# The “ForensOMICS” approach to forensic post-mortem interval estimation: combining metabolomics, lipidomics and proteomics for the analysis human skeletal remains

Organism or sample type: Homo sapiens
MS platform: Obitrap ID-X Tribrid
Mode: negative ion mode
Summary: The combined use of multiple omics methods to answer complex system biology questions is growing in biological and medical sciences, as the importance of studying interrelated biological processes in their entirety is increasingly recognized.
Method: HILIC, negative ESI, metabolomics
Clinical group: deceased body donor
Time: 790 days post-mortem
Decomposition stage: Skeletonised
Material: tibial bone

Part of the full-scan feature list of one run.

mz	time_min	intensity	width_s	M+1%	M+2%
1031.208	4.54	2.3e4	5	-	-
766.564	4.58	3.0e4	7	-	-
718.491	4.59	3.0e4	7	-	-
650.503	4.60	5.6e4	7	33	-
593.404	4.60	3.9e4	8	60	-
746.801	4.60	2.1e4	9	-	-
1136.708	4.61	4.5e4	6	47	-
785.474	4.61	3.6e4	8	41	-
913.787	4.61	3.2e4	7	-	-
549.451	4.61	3.1e4	8	36	-
914.789	4.61	3.0e4	4	-	-
717.488	4.62	6.4e4	7	-	-
853.462	4.63	2.4e4	7	-	-
580.529	4.64	6.1e4	7	-	-
619.307	4.64	6.0e4	6	51	-
1135.704	4.64	5.2e4	7	-	-
617.489	4.64	3.6e4	7	-	-
469.378	4.64	3.0e4	6	33	-
522.321	4.65	3.4e4	5	-	-
1035.702	4.67	3.1e4	5	46	-
705.517	4.73	2.2e4	7	-	-
575.466	4.75	7.0e4	7	53	-
461.304	4.76	5.9e4	6	27	-
1120.713	4.76	2.3e4	8	-	-
712.390	4.76	2.1e4	5	-	-
597.410	4.77	8.9e4	7	43	-
614.400	4.77	7.3e4	7	38	-
587.381	4.77	3.6e4	6	-	-
469.911	4.77	3.5e4	130	-	-
666.457	4.77	2.5e4	7	63	-
1119.710	4.79	3.3e4	6	-	-
711.387	4.80	4.0e4	7	-	-
472.239	4.80	2.7e4	57	-	-
871.651	4.81	4.0e4	12	50	-
795.500	4.81	3.1e4	6	-	-
606.415	4.81	3.0e4	5	-	-
464.833	4.87	2.3e4	6	-	-
497.339	4.88	5.9e4	6	35	-
860.783	4.88	2.2e4	36	-	-
524.358	4.89	5.7e4	6	34	-
621.344	4.89	4.2e4	6	52	-
396.289	4.92	5.6e4	6	30	-
519.389	4.92	2.3e4	9	-	-
637.429	4.93	2.2e4	7	-	-
653.508	4.97	2.3e4	9	-	-
607.419	4.98	3.5e4	6	50	-
361.124	5.01	5.4e4	149	-	-
549.450	5.02	4.4e4	7	48	-
643.524	5.03	2.6e4	7	-	-
755.352	5.03	2.4e4	27	-	-
626.534	5.04	5.1e4	5	54	-
411.383	5.04	3.4e4	23	-	-
761.542	5.05	2.7e4	6	-	-
616.505	5.06	3.8e4	5	43	42
621.471	5.08	3.8e4	7	-	-
579.497	5.08	3.0e4	10	-	-
643.453	5.08	2.7e4	5	-	-
625.260	5.08	2.4e4	11	-	-
658.288	5.11	2.4e4	52	-	-
695.464	5.13	2.6e4	26	-	-
724.810	5.14	3.8e4	40	-	-
724.870	5.14	2.8e4	5	-	-
692.853	5.14	2.3e4	27	-	-
578.807	5.15	2.2e4	21	-	-
992.189	5.19	6.1e4	5	80	57
991.190	5.19	5.8e4	5	-	-
946.200	5.19	3.4e4	5	78	-
945.199	5.19	3.3e4	6	-	-
678.813	5.21	2.4e4	13	-	-
1049.719	5.24	3.9e4	6	78	-
505.331	5.27	3.1e4	5	45	-
1039.691	5.27	2.5e4	7	77	-
459.325	5.28	4.2e4	7	33	-
855.506	5.29	4.6e4	6	46	-
787.519	5.30	1.1e5	5	38	12
873.667	5.30	3.2e4	8	63	-
598.458	5.31	4.0e4	6	-	-
923.493	5.32	2.9e4	7	59	-
1179.732	5.35	4.0e4	8	68	-
623.451	5.36	5.1e4	6	37	-
535.384	5.38	2.9e4	20	-	-
767.500	5.38	2.6e4	8	-	-
809.516	5.39	7.4e4	7	42	-
621.435	5.39	5.2e4	6	-	-
794.519	5.39	3.1e4	7	67	-
365.341	5.39	3.1e4	7	-	-
891.505	5.39	2.3e4	6	61	-
1189.751	5.41	6.7e4	6	80	-
881.521	5.43	3.8e4	6	-	-
813.534	5.44	8.3e4	6	48	-
1192.769	5.44	5.0e4	6	-	-
949.508	5.44	2.7e4	5	-	-
915.596	5.46	2.9e4	6	61	-
685.522	5.46	2.2e4	6	-	-
1191.764	5.47	7.0e4	6	-	-
1193.771	5.47	2.6e4	5	-	-
1028.228	5.47	2.2e4	6	103	-
572.466	5.48	5.0e4	6	40	-
472.378	5.48	4.1e4	7	43	-
535.374	5.48	7.9e4	6	34	-
632.360	5.48	5.0e4	6	46	-
786.840	5.48	2.5e4	83	-	-
768.524	5.49	4.4e4	6	35	-
446.375	5.51	5.3e4	5	33	-
646.795	5.51	2.2e4	46	-	-
516.836	5.52	3.2e4	17	-	-
841.576	5.53	2.8e4	7	66	-
860.783	5.58	2.2e4	30	-	-
759.521	5.60	2.6e4	9	-	-
599.466	5.61	3.0e4	5	-	-
544.440	5.61	2.3e4	7	-	-
431.351	5.62	2.7e4	6	-	-
551.466	5.63	6.8e4	7	37	-
516.417	5.63	5.7e4	6	40	-
405.326	5.64	3.7e4	5	-	-
543.436	5.65	6.5e4	7	-	-
640.423	5.65	3.1e4	7	-	-
468.321	5.65	2.8e4	3	-	-
526.446	5.66	8.8e4	7	38	12
507.440	5.70	2.8e4	7	-	-
623.487	5.71	7.1e4	6	48	-
513.430	5.71	3.1e4	7	-	-
612.298	5.71	2.2e4	18	-	-
708.525	5.71	2.1e4	8	-	-
645.469	5.72	3.2e4	6	53	-
722.551	5.73	3.9e4	4	-	-
607.326	5.73	2.3e4	29	-	-
721.548	5.74	5.1e4	6	-	-
542.433	5.75	8.3e4	6	-	-
569.452	5.75	7.7e4	7	40	-
446.261	5.75	3.1e4	33	-	-
666.439	5.77	4.4e4	5	63	-
590.549	5.78	3.4e4	5	-	-
544.430	5.78	2.9e4	5	-	-
686.835	5.79	2.3e4	44	-	-
453.924	5.79	2.2e4	45	-	-
714.841	5.80	2.3e4	57	-	-
605.334	5.83	5.8e4	68	-	-
765.574	5.88	3.8e4	6	-	-
624.866	5.88	3.1e4	76	-	-
835.531	5.88	2.8e4	7	74	-
801.535	5.89	8.4e4	6	36	19
869.522	5.89	3.4e4	6	60	-
660.431	5.91	7.5e4	5	36	-
633.412	5.91	5.5e4	5	33	-
558.450	5.91	2.2e4	9	-	-
711.427	5.92	2.7e4	5	-	-
558.393	5.92	2.5e4	5	-	-
757.417	5.93	7.9e4	5	50	-
645.446	5.93	2.8e4	5	-	-
823.531	5.94	6.8e4	7	44	-
551.466	5.94	3.1e4	4	-	-
845.414	5.94	3.0e4	27	-	-
745.547	5.94	2.3e4	6	-	-
578.866	5.95	5.1e4	96	-	-
640.838	5.95	4.3e4	49	-	-
761.536	5.95	2.5e4	9	-	-
656.883	5.96	5.1e4	135	-	-
718.792	5.96	2.2e4	33	-	-
577.481	5.98	8.9e4	6	48	-
758.540	5.98	2.8e4	6	-	-
681.505	5.98	2.2e4	33	-	-
374.905	6.00	5.4e4	118	-	-
671.463	6.01	7.6e4	11	33	-
510.879	6.02	6.0e4	105	-	-
582.819	6.02	2.4e4	9	-	-
611.465	6.03	5.1e4	7	58	-
697.479	6.04	7.1e4	14	56	17
615.518	6.04	2.5e4	7	-	-
759.564	6.04	2.2e4	10	51	-
782.539	6.05	4.1e4	8	-	-
512.876	6.05	2.6e4	18	-	-
877.550	6.05	2.3e4	22	-	-
899.532	6.07	3.0e4	5	-	-
831.546	6.08	6.7e4	6	43	-
822.611	6.08	2.6e4	8	-	-
588.474	6.09	9.7e4	8	43	-
712.480	6.09	4.5e4	6	69	-
615.493	6.10	8.6e4	7	40	-
1068.665	6.10	6.1e4	6	62	-
533.456	6.10	2.7e4	7	-	-
395.907	6.10	2.4e4	50	-	-
760.513	6.10	2.2e4	8	-	-
650.806	6.10	2.1e4	19	-	-
590.473	6.12	3.1e4	7	43	-
612.497	6.13	4.4e4	6	36	-
586.482	6.13	4.1e4	5	33	-
578.807	6.13	2.1e4	33	-	-
1065.207	6.14	9.9e4	4	98	75
1020.217	6.14	6.6e4	5	91	34
1019.217	6.14	5.5e4	5	-	-
922.607	6.14	5.0e4	6	55	-
708.825	6.14	3.1e4	48	-	-
634.466	6.14	2.9e4	6	-	-
755.351	6.14	2.7e4	48	-	-
991.242	6.14	2.6e4	4	90	-
376.902	6.16	2.7e4	22	-	-
550.861	6.16	2.2e4	27	-	-
618.848	6.17	2.2e4	26	-	-
596.487	6.18	2.9e4	5	-	-
